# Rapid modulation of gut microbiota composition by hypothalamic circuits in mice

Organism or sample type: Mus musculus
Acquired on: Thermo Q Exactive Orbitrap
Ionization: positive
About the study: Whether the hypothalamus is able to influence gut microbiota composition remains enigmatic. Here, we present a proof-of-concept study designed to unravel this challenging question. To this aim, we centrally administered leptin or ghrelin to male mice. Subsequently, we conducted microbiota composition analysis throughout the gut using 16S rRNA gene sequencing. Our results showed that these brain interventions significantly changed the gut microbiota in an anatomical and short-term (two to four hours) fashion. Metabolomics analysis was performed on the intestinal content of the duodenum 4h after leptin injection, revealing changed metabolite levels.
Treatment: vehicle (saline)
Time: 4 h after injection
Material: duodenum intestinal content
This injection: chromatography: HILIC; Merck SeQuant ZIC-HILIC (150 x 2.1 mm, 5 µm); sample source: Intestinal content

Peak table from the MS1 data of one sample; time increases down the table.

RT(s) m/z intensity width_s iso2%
581 115.063 6.3e4 26 -
581 188.128 6.1e4 35 -
581 100.039 6.0e4 52 -
584 359.228 1.5e6 16 -
584 488.250 1.3e6 19 -
584 144.982 1.1e6 127 -
584 387.223 9.6e5 23 -
584 247.129 8.0e5 19 -
584 613.282 7.7e5 13 -
584 472.276 7.6e5 13 -
584 520.276 7.5e5 13 -
584 272.160 7.2e5 13 -
584 376.186 7.2e5 26 -
584 458.260 6.7e5 16 -
584 460.276 5.8e5 23 -
584 490.287 4.8e5 16 -
584 242.149 4.6e5 13 -
584 243.134 3.7e5 19 -
584 187.108 3.1e5 16 -
584 348.158 2.4e5 16 -
584 173.128 1.7e5 22 -
584 201.123 1.6e5 26 -
584 517.298 1.6e5 13 -
584 108.057 1.3e5 52 -
584 81.043 1.2e5 29 -
584 338.170 1.2e5 23 -
584 492.245 1.1e5 29 -
584 213.123 9.9e4 29 -
584 224.012 8.0e4 36 -
587 116.082 1.6e6 13 -
587 203.139 1.5e6 16 -
587 86.096 1.2e6 16 -
587 141.066 1.2e6 16 -
587 295.128 1.2e6 13 -
587 331.197 1.1e6 22 -
587 332.181 9.9e5 16 -
587 102.091 9.3e5 42 -
587 182.985 6.6e5 58 -
587 108.068 6.5e5 282 -
587 541.334 5.9e5 13 -
587 361.208 5.0e5 23 -
587 441.216 4.0e5 26 -
587 465.201 3.1e5 13 -
587 281.149 3.0e5 13 -
587 148.060 2.4e5 13 -
587 457.244 2.4e5 16 -
587 126.055 2.3e5 42 -
587 409.244 2.2e5 41 -
587 389.202 2.0e5 16 -
587 487.287 1.5e5 19 -
587 81.047 1.5e5 32 -
587 573.323 1.4e5 16 -
587 474.291 1.3e5 26 -
587 132.142 1.2e5 13 -
587 173.092 1.0e5 62 -
587 184.986 9.1e4 29 -
587 134.109 7.2e4 13 -
590 290.171 1.5e6 22 -
590 294.144 1.5e6 10 -
590 245.161 1.3e6 13 -
590 198.097 9.2e5 13 -
590 177.087 9.0e5 16 -
590 262.128 8.6e5 13 -
590 587.303 8.2e5 13 -
590 142.123 7.3e5 16 -
590 146.980 4.4e5 127 -
590 334.197 4.3e5 13 -
590 306.144 3.9e5 13 -
590 292.132 3.6e5 19 -
590 168.065 3.1e5 22 -
590 502.286 2.9e5 13 -
590 344.181 2.3e5 22 -
590 531.313 2.2e5 13 -
590 413.239 2.2e5 19 -
590 380.181 1.3e5 32 -
590 226.118 1.1e5 75 -
590 388.253 1.0e5 65 -
590 557.328 9.7e4 29 -
590 114.055 7.3e4 62 -
590 175.109 7.0e4 42 -
594 191.105 1.2e6 16 -
594 324.155 9.1e5 16 -
594 121.065 5.3e5 10 -
594 428.250 4.4e5 13 -
594 513.303 1.7e5 13 -
594 117.102 1.3e5 13 -
597 531.277 5.1e5 16 -
600 598.356 8.4e5 9 -
600 279.191 6.9e5 9 -
600 82.042 2.4e5 99 -
600 353.324 2.2e5 54 -
600 408.310 2.0e5 80 -
600 440.336 1.5e5 151 -
603 253.118 1.1e6 19 -
603 156.042 7.8e5 12 -
603 83.058 6.9e5 38 -
603 231.145 5.7e5 16 -
603 192.102 2.2e5 25 -
603 73.088 2.2e5 12 -
603 225.098 2.2e5 70 -
603 92.002 2.2e5 25 -
609 317.181 1.6e6 13 -
609 152.070 1.5e6 13 -
609 302.171 4.4e5 19 -
609 132.096 4.2e5 38 -
609 233.149 4.0e5 9 -
613 246.144 1.2e6 16 -
613 374.203 3.5e5 13 -
613 402.234 3.4e5 13 -
613 157.097 3.4e5 19 -
613 417.234 3.3e5 25 -
613 142.123 3.1e5 10 -
613 405.234 2.9e5 22 -
613 499.287 2.6e5 31 -
613 198.097 2.5e5 32 -
613 473.271 1.8e5 19 -
616 76.076 1.5e6 13 -
616 79.029 7.1e5 211 -
616 132.097 6.9e5 28 -
616 234.149 6.1e5 47 -
616 117.102 5.8e5 10 -
616 86.060 5.7e5 13 -
616 200.164 5.1e5 35 -
616 347.192 4.7e5 22 -
616 138.116 4.7e5 73 -
616 186.149 3.5e5 44 -
616 133.099 3.4e5 70 -
616 196.097 3.3e5 16 -
616 132.066 3.3e5 10 -
616 132.143 2.8e5 25 -
616 437.203 2.7e5 16 -
616 218.121 2.4e5 35 -
616 414.234 1.9e5 22 -
616 121.084 1.6e5 13 -
619 141.066 9.9e5 16 -
619 79.990 9.5e5 13 -
619 262.128 8.4e5 16 -
619 334.139 6.6e5 19 -
619 515.282 6.4e5 22 -
619 247.129 5.6e5 19 -
619 88.112 4.9e5 44 -
619 391.218 4.2e5 19 -
619 356.352 3.5e5 195 -
619 81.042 1.7e5 41 -
619 501.302 1.7e5 13 -
619 354.336 1.4e5 173 -
619 106.052 8.8e4 22 -
622 219.134 1.7e6 13 -
622 377.202 8.1e5 13 -
622 74.060 6.8e5 25 -
622 67.042 6.5e5 189 -
622 96.064 5.4e5 186 -
622 116.107 3.9e5 41 -
622 120.056 2.9e5 295 -
622 274.022 2.6e5 38 -
622 156.102 2.2e5 32 -
622 400.219 1.7e5 13 -
622 108.057 1.5e5 89 -
622 96.057 9.9e4 45 -
625 103.039 1.4e6 16 -
625 122.027 9.1e5 13 -
625 575.282 7.5e5 13 -
625 102.091 6.5e5 60 -
625 144.065 5.6e5 76 -
625 184.094 5.2e5 19 -
625 320.181 4.8e5 19 -
625 134.106 4.3e5 76 -
625 106.086 4.3e5 16 -
625 373.208 4.2e5 19 -
625 92.110 2.7e5 73 -
625 79.042 2.7e5 38 -
625 172.133 2.0e5 32 -
625 306.279 1.8e5 35 -
625 156.138 1.6e5 22 -
625 124.059 1.6e5 29 -
625 155.118 1.5e5 22 -
625 139.086 1.4e5 29 -
625 131.162 1.2e5 48 -
625 442.265 8.9e4 16 -
625 124.076 8.4e4 51 -
625 110.054 7.0e4 48 -
628 162.126 9.9e5 19 -
628 616.330 6.4e5 19 -
628 94.053 6.3e5 507 -
628 357.213 4.8e5 16 -
628 152.065 1.9e5 54 -
628 100.112 1.9e5 22 -
628 129.066 1.8e5 35 -
628 357.355 1.3e5 51 -
628 210.112 1.2e5 35 -
628 230.117 1.1e5 48 -
628 140.070 9.0e4 19 -
628 102.128 6.6e4 32 -
632 127.050 1.3e6 13 -
632 105.042 1.1e6 29 -
632 162.133 4.9e5 19 -
632 317.181 4.9e5 16 -
632 62.060 4.4e5 32 -
632 586.319 4.1e5 19 -
632 134.081 4.0e5 22 -
632 357.249 3.8e5 13 -
632 66.034 3.4e5 578 -
632 213.123 2.9e5 19 -
632 176.128 2.6e5 22 -
632 184.133 2.5e5 29 -
632 194.117 2.0e5 128 -
632 533.324 1.8e5 19 -
632 343.197 1.7e5 29 -
632 151.097 1.3e5 22 -
632 153.066 1.2e5 57 -
632 80.037 1.1e5 13 -
632 196.133 1.1e5 41 -
632 252.105 1.0e5 29 -
632 82.053 8.5e4 51 -
635 260.160 1.7e6 19 -
635 74.096 1.5e6 38 -
635 246.145 1.3e6 13 -
635 126.055 8.5e5 25 -
635 276.155 8.4e5 13 -
635 117.102 7.6e5 16 -
635 331.197 5.3e5 16 -
635 310.176 4.7e5 13 -
635 432.245 4.0e5 13 -
635 607.309 3.7e5 13 -
635 318.166 2.9e5 44 -
635 162.077 2.3e5 16 -
635 389.202 1.9e5 25 -
635 112.050 1.7e5 48 -
635 462.255 1.1e5 29 -
635 96.044 1.1e5 51 -
638 303.166 6.0e5 22 -
638 602.314 2.6e5 19 -
641 79.992 1.4e6 16 -
641 156.042 1.0e6 29 -
641 205.118 6.6e5 10 -
641 80.008 4.7e5 10 -
641 121.084 3.1e5 51 -
641 129.105 2.8e5 83 -
641 430.229 2.4e5 16 -
641 233.113 1.8e5 19 -
641 140.995 1.4e5 10 -
641 114.893 1.0e5 13 -
644 74.060 4.9e5 13 -
644 79.971 4.8e5 13 -
644 79.993 4.6e5 16 -
644 112.076 3.9e5 67 -
644 112.896 3.4e5 16 -
644 83.049 3.3e5 32 -
644 216.123 2.7e5 54 -
644 182.117 2.1e5 32 -
644 106.069 1.6e5 51 -
644 81.034 1.3e5 48 -
644 104.053 1.2e5 51 -
644 158.068 9.8e4 32 -
644 167.083 8.8e4 29 -
644 138.122 7.8e4 29 -
647 80.987 7.4e5 16 -
647 542.731 5.8e5 10 -
647 126.921 2.5e5 13 -
647 190.912 2.2e5 16 -
647 403.218 1.7e5 16 -
647 155.069 1.1e5 38 -
651 74.096 1.4e6 16 -
651 70.065 1.1e6 25 -
651 152.054 4.5e5 89 -
651 132.066 4.5e5 13 -
651 79.970 4.0e5 16 -
651 147.078 3.9e5 26 -
651 152.022 3.3e5 19 -
651 146.165 2.9e5 22 -
651 150.076 2.0e5 32 -
651 319.140 1.8e5 19 -
651 166.079 1.2e5 19 -
651 233.078 8.9e4 16 -
651 129.068 8.7e4 19 -
651 81.064 5.7e4 29 -
654 180.087 1.4e6 41 -
654 374.203 5.0e5 22 -
654 152.070 4.8e5 13 -
654 348.176 2.5e5 16 -
654 192.102 2.5e5 48 -
654 116.076 1.8e5 13 -
654 142.086 1.8e5 57 -
654 89.071 1.6e5 48 -
654 130.123 1.5e5 54 -
654 190.127 1.0e5 19 -
654 106.052 9.9e4 13 -
654 175.111 8.9e4 13 -
654 140.070 7.1e4 26 -
657 128.071 1.6e6 54 -
657 103.087 1.5e6 13 -
657 86.060 6.7e5 26 -
657 157.097 5.6e5 13 -
657 87.044 3.3e5 48 -
657 284.160 2.8e5 16 -
657 110.060 2.8e5 92 -
657 418.229 2.2e5 16 -
657 139.095 1.2e5 19 -
657 135.092 9.3e4 13 -
657 206.117 8.9e4 35 -
657 149.060 7.6e4 22 -
657 81.064 6.5e4 35 -
657 166.096 5.5e4 19 -
660 136.062 9.8e5 307 -
660 70.065 8.5e5 35 -
660 121.065 5.6e5 22 -
660 188.103 5.0e5 22 -
660 116.107 2.8e5 38 -
660 128.107 1.1e5 57 -
660 172.097 9.3e4 22 -
660 75.056 7.7e4 19 -
660 152.107 7.2e4 29 -
660 152.082 6.2e4 16 -
663 86.096 1.7e6 35 -
663 245.186 8.8e5 10 -
663 215.139 7.7e5 16 -
663 203.139 7.6e5 51 -
663 360.150 5.9e5 19 -
663 215.069 4.6e5 10 -
663 444.245 4.4e5 22 -
663 432.245 3.1e5 16 -
663 616.308 2.0e5 19 -
663 176.107 1.9e5 19 -
663 157.108 1.4e5 13 -
663 400.219 1.3e5 29 -
663 165.089 8.6e4 26 -
667 90.077 1.1e6 10 -
667 485.271 7.7e5 16 -
667 388.219 7.4e5 13 -
667 219.134 7.0e5 13 -
667 347.192 6.6e5 13 -
667 212.103 5.5e5 13 -
667 333.176 5.2e5 16 -
667 502.261 4.4e5 10 -
667 258.145 4.1e5 10 -
667 117.066 3.3e5 19 -
667 306.166 2.9e5 10 -
667 758.568 1.9e5 38 -
667 582.324 1.6e5 25 -
667 448.240 1.5e5 10 -
667 501.265 1.5e5 10 -
670 120.061 4.1e5 9 -
670 93.059 4.0e5 13 -
670 359.192 2.7e5 13 -
670 78.067 2.3e5 22 -
673 90.078 1.2e6 9 -
673 90.033 1.1e6 16 -
673 304.150 3.6e5 13 -
673 112.089 2.9e5 16 -
673 145.097 2.9e5 22 -
673 239.102 2.7e5 19 -
673 141.102 1.8e5 103 -
673 106.052 1.7e5 25 -
673 243.170 1.6e5 29 -
673 169.097 1.1e5 38 -
676 170.032 1.5e6 13 -
676 87.079 9.7e5 9 -
676 115.050 5.2e5 9 -
676 125.071 4.2e5 45 -
676 124.073 4.0e5 19 -
676 107.065 3.8e5 22 -
676 199.108 3.3e5 32 -
676 127.087 2.9e5 106 -
676 147.078 2.8e5 32 -
676 303.166 2.7e5 19 -
676 139.050 2.3e5 29 -
676 180.102 2.3e5 19 -
676 114.055 2.2e5 41 -
676 112.050 2.2e5 22 -
676 377.324 1.2e5 48 -
679 175.107 7.4e5 16 -
679 132.088 5.4e5 13 -
679 132.109 3.0e5 25 -
679 90.079 2.8e5 16 -
679 288.155 1.7e5 32 -
679 87.055 1.4e5 22 -
679 197.128 1.2e5 96 -
679 195.122 1.1e5 35 -
679 610.538 9.2e4 29 -
682 190.107 5.5e5 10 -
682 132.035 4.5e5 19 -
682 232.129 3.6e5 10 -
682 245.135 3.1e5 16 -
682 201.123 3.0e5 35 -
682 148.042 2.2e5 22 -
682 317.182 2.1e5 19 -
682 185.128 1.8e5 32 -
682 233.149 1.3e5 35 -
686 137.046 1.2e6 240 -
686 122.096 1.0e6 22 -
686 112.023 9.4e5 10 -
686 92.016 5.9e5 10 -
686 182.985 4.7e5 19 -
686 152.065 2.9e5 16 -
686 160.097 2.4e5 25 -
686 142.086 2.2e5 13 -
686 205.097 2.1e5 45 -
686 141.066 2.0e5 13 -
686 138.116 2.0e5 13 -
686 136.076 1.7e5 22 -
